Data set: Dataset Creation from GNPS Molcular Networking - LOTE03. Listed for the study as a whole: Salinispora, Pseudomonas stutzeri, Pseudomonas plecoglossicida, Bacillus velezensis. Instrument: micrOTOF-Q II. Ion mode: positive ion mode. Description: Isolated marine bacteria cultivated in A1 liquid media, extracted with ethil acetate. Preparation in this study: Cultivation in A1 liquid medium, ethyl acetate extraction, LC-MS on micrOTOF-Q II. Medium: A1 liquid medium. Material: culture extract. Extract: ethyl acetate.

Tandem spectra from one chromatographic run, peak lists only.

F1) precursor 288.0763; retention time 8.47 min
273.135 0.08
272.118 0.11
270.138 0.18
270.056 0.07
269.139 0.27
268.125 0.27
252.081 0.08
212.028 0.08
205.043 0.08
204.048 0.18
195.065 0.08
194.179 0.08
174.154 0.08
133.040 0.07
132.043 0.24
131.034 0.34
129.072 0.14
126.074 0.10
125.067 1.00
124.035 0.07
122.042 0.08
120.049 0.20
119.082 0.15
118.066 0.20
115.070 0.09
113.061 0.11
109.083 0.21
108.045 0.08
107.071 0.10
106.061 0.18
105.024 0.12
104.024 0.41
103.055 0.08
95.072 0.13
94.060 0.09
91.049 0.13

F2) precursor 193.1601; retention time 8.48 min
178.139 0.25
149.143 0.19
145.117 0.25
135.105 0.21
133.078 0.21
129.061 0.19
124.075 0.17
122.068 0.25
120.082 0.12
118.053 0.07
116.054 0.25
110.840 0.07
110.059 0.45
109.041 0.29
107.064 0.42
106.860 0.05
105.089 0.19
104.117 0.10
103.963 0.11
98.089 0.17
97.058 0.25
95.078 1.00
93.060 0.42
91.049 0.92

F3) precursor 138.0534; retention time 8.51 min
121.046 0.10
120.042 1.00
119.080 0.04
117.068 0.03
109.041 0.04
93.048 0.07
92.042 0.35
91.053 0.10

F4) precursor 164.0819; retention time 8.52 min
146.047 0.05
130.060 0.28
128.087 0.30
121.072 0.19
120.050 0.14
109.045 0.13
105.061 1.00
104.053 0.24
97.881 0.04
96.002 0.10
91.994 0.04
53.069 0.09

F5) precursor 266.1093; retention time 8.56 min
266.105 1.00
264.128 0.01
250.126 0.02
249.093 0.02
248.095 0.04
247.122 0.01
185.059 0.01
183.065 0.01
182.056 0.03
166.077 0.01
165.053 0.01
152.051 0.03
151.080 0.01
149.999 0.02
146.019 0.01
140.032 0.02
137.043 0.01
135.049 0.04
134.043 0.27
126.010 0.01
125.003 0.03
121.064 0.01
116.103 0.02
115.061 0.01
109.047 0.08
108.043 0.06
107.033 0.33
105.093 0.01
104.039 0.02
103.050 0.03
97.057 0.01
95.076 0.02
94.039 0.01
93.021 0.01
92.053 0.01
91.053 0.03

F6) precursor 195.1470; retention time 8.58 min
163.066 0.12
159.122 0.08
155.063 0.08
149.124 0.12
138.049 0.12
135.119 0.81
131.079 0.10
129.066 0.04
125.053 0.10
120.041 0.17
119.029 0.13
117.056 0.20
115.056 0.03
113.061 0.09
112.044 0.10
111.038 0.15
109.084 0.24
108.039 0.08
107.083 0.54
106.065 0.13
105.948 0.04
105.067 0.51
104.046 0.20
103.054 0.10
100.947 0.07
99.075 0.12
98.063 0.08
97.063 0.31
96.083 0.20
95.077 0.60
94.027 0.17
93.929 0.03
93.066 0.68
92.054 0.19
91.048 1.00

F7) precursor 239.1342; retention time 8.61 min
196.102 0.10
195.100 0.19
181.082 0.05
180.085 0.04
169.086 0.08
168.082 0.28
167.074 0.18
165.072 0.04
155.071 0.17
154.066 0.38
153.068 0.06
152.063 0.13
147.068 0.05
144.057 0.05
143.068 0.05
142.068 0.06
141.069 0.08
140.051 0.04
131.069 0.07
130.064 0.58
129.060 0.12
128.059 0.22
123.063 0.13
122.058 0.21
118.060 0.23
117.055 1.00
116.049 0.26
115.052 0.26
108.078 0.12
106.064 0.11
104.049 0.07
103.054 0.13
94.060 0.22
93.050 0.05
91.048 0.04
89.033 0.05

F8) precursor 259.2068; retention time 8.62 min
196.169 0.06
179.144 0.08
161.132 0.16
151.153 0.03
137.132 0.18
135.109 0.04
133.097 0.03
128.055 0.03
125.098 0.03
121.099 0.14
119.082 0.22
117.062 0.04
115.044 0.05
111.075 0.07
109.095 0.18
107.081 0.09
106.070 0.05
105.070 0.37
104.058 0.04
100.071 0.10
98.088 0.06
97.066 0.06
96.083 0.13
95.080 1.00
93.065 0.08
91.049 0.28

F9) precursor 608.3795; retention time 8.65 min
608.380 0.56
606.302 0.10
606.194 0.14
593.545 0.09
592.366 0.18
591.358 0.54
588.241 0.09
384.151 0.08
379.144 0.12
377.129 0.10
351.102 0.18
350.113 0.18
349.136 0.19
347.109 0.12
341.114 0.08
337.166 0.12
336.169 0.69
332.175 0.10
327.179 0.13
325.141 0.09
323.086 0.09
315.092 0.11
313.060 0.11
311.127 0.08
310.091 0.18
309.078 0.08
306.098 0.17
304.130 0.09
296.096 0.09
289.198 0.08
284.131 0.25
267.109 0.22
266.102 1.00
265.096 0.52
130.058 0.14
120.036 0.09

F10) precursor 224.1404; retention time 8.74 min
173.163 0.03
163.152 0.03
149.121 0.03
145.088 0.05
131.078 0.06
128.099 0.05
125.101 0.05
124.041 0.14
123.041 1.00
121.094 0.09
120.040 0.04
119.083 0.10
117.065 0.04
115.054 0.15
111.062 0.05
109.062 0.12
107.079 0.49
106.061 0.07
105.066 0.35
103.046 0.05
100.069 0.04
98.059 0.04
95.077 0.54
93.064 0.22
92.051 0.05
91.047 0.30

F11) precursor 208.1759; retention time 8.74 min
192.977 0.10
168.142 0.25
163.120 0.14
160.997 0.07
152.110 0.24
135.107 0.20
133.096 0.43
125.099 0.04
123.941 0.06
123.032 0.49
122.079 0.40
119.057 0.14
116.055 0.16
112.085 0.21
111.077 0.23
109.089 0.26
108.057 0.18
107.075 0.64
106.064 0.11
105.069 0.52
104.043 0.21
103.049 0.22
99.025 0.18
98.065 0.14
97.046 0.24
96.035 0.24
95.991 0.24
95.083 0.78
94.060 0.29
93.120 0.08
93.067 0.25
92.047 0.24
91.042 1.00
90.975 0.12
89.043 0.19

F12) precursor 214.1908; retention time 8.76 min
137.126 0.04
135.114 0.04
123.077 0.05
121.098 0.03
119.085 0.08
110.097 0.03
109.097 0.19
107.081 0.06
105.067 0.14
103.049 0.04
100.073 0.14
97.063 0.04
96.083 0.09
95.080 1.00
93.062 0.03
91.048 0.12

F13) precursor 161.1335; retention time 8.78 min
128.060 0.21
119.088 0.30
117.066 0.26
115.106 0.07
105.983 0.05
105.067 1.00
104.045 0.38
103.046 0.34
96.090 0.27
91.064 0.40
74.966 0.11

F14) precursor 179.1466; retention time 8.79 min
141.186 0.06
131.076 0.18
130.063 0.13
123.067 0.33
121.083 0.47
120.078 0.16
120.040 0.14
119.075 0.27
118.061 0.33
115.072 0.25
114.146 0.06
113.903 0.08
112.063 0.18
108.063 0.29
107.082 0.42
106.091 0.38
105.074 0.58
104.044 0.37
103.051 1.00
101.926 0.07
96.046 0.26
95.092 0.29
94.060 0.41
92.954 0.04
92.055 0.26
91.052 0.52

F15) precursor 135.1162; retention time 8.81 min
107.083 0.13
91.047 1.00

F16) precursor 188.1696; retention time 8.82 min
173.938 0.15
168.091 0.20
130.065 0.41
129.867 0.15
128.047 0.41
127.035 0.35
126.160 0.10
126.036 0.92
125.126 0.26
116.049 0.83
115.076 0.41
113.025 0.46
112.085 0.11
112.017 0.40
111.074 0.50
110.069 0.07
109.100 0.60
109.054 0.49
107.071 0.27
102.083 0.43
99.027 0.61
97.061 0.85
97.002 0.09
91.042 0.47
89.032 1.00
58.022 0.17

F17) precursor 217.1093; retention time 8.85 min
158.062 0.04
157.076 0.07
131.066 0.11
130.063 1.00
128.047 0.03
119.066 0.06
118.062 0.70
117.056 0.04
116.107 0.05
104.052 0.06
103.051 0.42
102.084 0.05
100.040 0.09
91.048 0.06

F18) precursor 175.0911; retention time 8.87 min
159.068 0.08
157.083 0.10
156.072 0.05
131.054 0.06
130.061 1.00
129.054 0.07
128.138 0.08
128.044 0.07
118.066 0.34
116.099 0.07
115.995 0.03
115.052 0.08
113.027 0.06
106.068 0.06
105.060 0.07
104.904 0.03
104.063 0.08
103.052 0.83
102.980 0.03
102.045 0.29
91.050 0.34
90.050 0.04

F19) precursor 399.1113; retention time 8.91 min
397.229 0.55
383.159 0.30
382.125 0.39
381.143 0.29
380.206 0.49
380.107 0.25
365.113 0.35
343.129 0.29
339.117 0.33
315.076 0.34
309.118 0.36
308.094 0.29
303.133 0.65
286.120 0.26
285.095 0.38
284.136 0.89
282.131 0.49
279.079 0.26
269.102 0.29
264.084 0.38
263.075 0.33
262.081 0.28
261.088 1.00
251.156 0.28
238.068 0.29
237.058 0.38
140.165 0.29
130.055 0.28
129.057 0.27
122.040 0.47
121.034 0.66
113.060 0.35
112.083 0.53
110.051 0.45
107.076 0.27
106.073 0.32

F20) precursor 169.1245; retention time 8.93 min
153.120 0.29
135.117 0.37
128.142 0.36
125.084 0.07
115.083 0.39
114.080 1.00
111.130 0.41
111.084 0.47
110.102 0.42
107.099 0.39
106.995 0.23
106.056 0.15
100.074 0.72
98.064 0.36
97.072 0.73
94.070 0.31
93.064 0.58
91.044 0.52

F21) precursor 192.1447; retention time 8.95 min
190.132 0.04
163.045 0.03
152.066 0.03
145.095 0.07
144.077 0.05
137.081 0.07
136.076 0.28
134.059 0.05
131.071 0.04
130.069 0.11
128.081 0.03
126.054 0.15
124.098 0.03
123.060 0.06
122.056 0.84
120.037 0.03
118.065 0.26
117.055 0.21
116.050 0.08
115.051 0.07
111.080 0.03
110.056 0.18
109.054 1.00
108.037 0.12
106.071 0.05
105.056 0.05
104.048 0.83
103.062 0.13
102.022 0.04
96.035 0.04
95.040 0.05
93.060 0.05
92.049 0.08
91.046 0.71
90.044 0.04
89.030 0.08

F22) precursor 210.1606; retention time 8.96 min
193.141 0.04
192.144 0.17
150.094 0.08
137.081 0.05
136.075 0.44
134.058 0.11
126.051 0.07
123.064 0.10
122.057 0.80
118.062 0.18
117.056 0.38
116.048 0.06
115.051 0.04
110.056 0.22
109.050 1.00
108.044 0.12
106.060 0.03
105.059 0.07
104.047 0.50
103.052 0.03
92.046 0.04
91.040 0.29

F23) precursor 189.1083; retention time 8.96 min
175.082 0.06
173.074 0.05
170.071 0.04
145.105 0.03
135.114 0.06
131.076 0.18
130.063 0.06
129.072 0.04
128.066 0.07
126.049 0.05
122.056 0.24
121.031 0.06
120.046 0.26
118.053 0.04
117.066 0.04
116.057 0.09
115.049 0.38
111.118 0.05
111.039 0.04
110.050 0.04
109.068 0.07
108.046 0.05
107.062 0.06
105.050 0.09
104.049 0.18
103.048 0.11
102.046 0.10
95.100 0.06
92.041 0.17
91.046 1.00

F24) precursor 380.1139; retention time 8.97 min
378.173 0.07
365.139 0.03
364.092 0.03
363.148 0.05
362.124 0.16
361.121 0.19
346.101 0.07
345.107 0.05
343.128 0.05
333.090 0.04
315.113 0.03
314.086 0.06
297.117 0.03
290.098 0.04
253.072 0.05
252.067 0.07
245.127 0.18
168.080 0.21
155.083 0.04
154.072 0.25
136.075 0.07
121.078 0.07
120.078 1.00
112.024 0.04
109.052 0.03
105.070 0.06
104.047 0.05
103.051 0.14
98.056 0.35
91.048 0.12

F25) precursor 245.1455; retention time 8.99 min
154.075 0.13
153.068 0.04
137.071 0.03
125.070 0.04
121.082 0.10
120.079 1.00
112.025 0.04
105.066 0.03
104.055 0.05
103.050 0.43
98.054 0.28
91.048 0.05

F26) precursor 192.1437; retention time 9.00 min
155.061 0.07
150.095 0.11
137.097 0.08
136.076 0.21
134.064 0.06
133.049 0.04
130.061 0.07
126.046 0.06
122.062 0.44
121.080 0.03
119.063 0.04
118.063 0.07
117.058 0.19
116.047 0.06
115.048 0.09
111.060 0.03
110.053 0.11
109.052 0.87
108.048 0.10
106.060 0.09
105.065 0.03
104.044 1.00
103.048 0.10
94.069 0.06
92.039 0.17
91.038 0.35
90.913 0.04
90.029 0.05

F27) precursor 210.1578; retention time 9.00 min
193.139 0.03
192.145 0.16
154.068 0.05
150.094 0.07
146.095 0.04
136.075 0.40
134.059 0.08
132.076 0.04
131.071 0.04
130.059 0.09
126.053 0.04
123.064 0.10
122.058 0.83
120.050 0.03
118.062 0.21
117.055 0.43
116.052 0.05
115.052 0.05
110.058 0.15
109.051 1.00
108.042 0.12
106.062 0.06
105.056 0.07
104.046 0.50
103.047 0.05
93.054 0.05
92.041 0.04
91.040 0.26

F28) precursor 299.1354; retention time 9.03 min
297.089 1.00
283.088 0.11
282.114 0.23
281.126 0.21
280.093 0.21
279.079 0.45
266.109 0.08
265.100 0.06
264.108 0.40
262.070 0.08
257.112 0.05
250.079 0.05
249.059 0.23
247.169 0.07
163.079 0.05
162.099 0.06
157.083 0.05
155.061 0.07
146.048 0.10
143.071 0.05
136.102 0.05
132.043 0.08
131.059 0.05
130.036 0.20
125.084 0.05
116.051 0.06
113.074 0.05
109.095 0.09
107.050 0.47
105.060 0.20
104.047 0.23
103.043 0.04
96.043 0.05
93.058 0.04
91.975 0.05
91.046 0.04

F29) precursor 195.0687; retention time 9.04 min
178.029 0.07
123.026 0.10
122.047 0.06
118.016 0.09
117.926 0.07
116.109 0.05
110.096 0.06
110.051 0.08
108.990 0.20
108.005 0.08
107.104 0.06
106.994 1.00
106.886 0.03
106.115 0.03
105.050 0.05
100.073 0.08
97.011 0.08
95.083 0.11
92.032 0.17

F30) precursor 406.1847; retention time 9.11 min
406.180 1.00
404.198 0.11
389.214 0.14
389.098 0.11
387.150 0.09
386.142 0.06
376.136 0.25
373.284 0.05
369.165 0.09
348.173 0.04
345.141 0.06
342.151 0.04
341.114 0.05
330.139 0.05
328.079 0.04
324.126 0.09
316.116 0.05
315.168 0.05
304.115 0.06
288.096 0.05
286.071 0.06
279.067 0.10
275.139 0.20
272.136 0.07
268.085 0.13
265.069 0.05
258.113 0.04
144.042 0.05
138.111 0.05
136.081 0.06
130.064 0.04
128.129 0.05
123.076 0.05
120.031 0.04
110.062 0.05
109.055 0.05

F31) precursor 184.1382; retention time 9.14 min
167.103 0.04
140.114 0.10
139.110 0.27
125.099 0.03
121.102 0.12
115.043 0.04
113.058 0.08
108.083 0.10
107.081 1.00
106.079 0.04
105.064 0.18
98.103 0.04
97.061 0.21
95.081 0.14
94.062 0.05
93.065 0.38
91.048 0.33

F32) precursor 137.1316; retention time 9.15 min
120.043 0.58
118.067 0.06
92.047 0.15
91.047 1.00

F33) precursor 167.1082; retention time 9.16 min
135.087 0.34
132.036 0.32
126.092 0.18
125.068 0.46
124.102 0.26
121.112 0.20
121.062 0.34
117.058 0.29
115.867 0.10
112.093 0.31
110.049 0.20
108.071 0.40
107.081 1.00
106.065 0.29
105.073 0.60
97.898 0.13
95.067 0.11
93.066 0.57
92.053 0.25
91.053 0.27

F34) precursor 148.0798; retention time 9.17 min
120.044 0.04
119.089 0.15
107.046 0.11
105.064 1.00
103.045 0.18
91.047 0.24
90.990 0.08

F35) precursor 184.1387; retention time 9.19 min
149.099 0.07
140.114 0.04
139.111 0.31
126.102 0.03
125.092 0.10
124.103 0.04
121.095 0.26
113.055 0.03
108.085 0.14
107.083 1.00
106.076 0.03
105.067 0.24
103.053 0.03
97.061 0.43
95.081 0.14
94.074 0.04
93.063 0.55
92.052 0.08
91.047 0.53

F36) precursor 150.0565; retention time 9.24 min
122.056 0.18
116.036 0.14
105.061 0.88
91.044 1.00

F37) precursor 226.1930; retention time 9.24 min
166.157 0.06
153.110 0.04
152.105 0.27
149.126 0.03
138.088 0.11
135.075 0.12
133.088 0.04
131.093 0.04
125.072 0.05
124.073 0.42
123.084 0.03
121.086 0.05
120.067 0.05
119.083 0.06
117.067 0.08
116.107 0.04
115.050 0.05
114.084 0.07
113.077 0.03
112.070 0.24
111.087 0.04
110.070 0.04
109.094 0.21
108.078 0.09
107.085 0.27
105.069 0.18
103.050 0.04
100.065 0.04
99.060 0.11
98.053 0.38
97.072 0.11
96.075 1.00
95.078 0.61
93.067 0.15
92.051 0.11
91.046 0.24

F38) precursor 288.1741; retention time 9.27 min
273.157 0.34
272.148 0.18
271.143 1.00
268.099 0.03
256.151 0.04
255.143 0.09
253.177 0.06
144.042 0.04
133.098 0.03
130.066 0.06
125.056 0.05
120.042 0.13
119.068 0.04
116.050 0.05
115.054 0.05
109.097 0.08
107.078 0.10
106.073 0.04
105.065 0.13
103.050 0.06
97.061 0.05
95.072 0.07
93.064 0.05
91.048 0.11

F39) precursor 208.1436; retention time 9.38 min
150.091 0.04
136.076 0.03
134.058 0.08
130.063 0.07
123.063 0.05
122.058 0.42
118.063 0.05
117.056 0.20
116.051 0.03
115.051 0.05
110.056 0.14
109.049 1.00
107.080 0.11
106.062 0.08
105.059 0.15
104.047 0.52
103.051 0.07
95.080 0.07
93.062 0.04
92.044 0.04
91.040 0.32

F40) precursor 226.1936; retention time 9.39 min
149.124 0.05
139.067 0.03
138.053 0.05
135.081 0.17
131.085 0.07
125.061 0.08
123.112 0.04
121.090 0.06
119.082 0.07
117.065 0.08
115.057 0.04
113.057 0.12
112.077 0.04
111.074 0.06
109.096 0.21
108.088 0.04
107.082 0.46
105.069 0.17
103.050 0.03
99.073 0.04
98.059 0.04
97.060 0.45
96.083 0.12
95.080 1.00
94.068 0.04
93.064 0.39
92.055 0.04
91.048 0.45
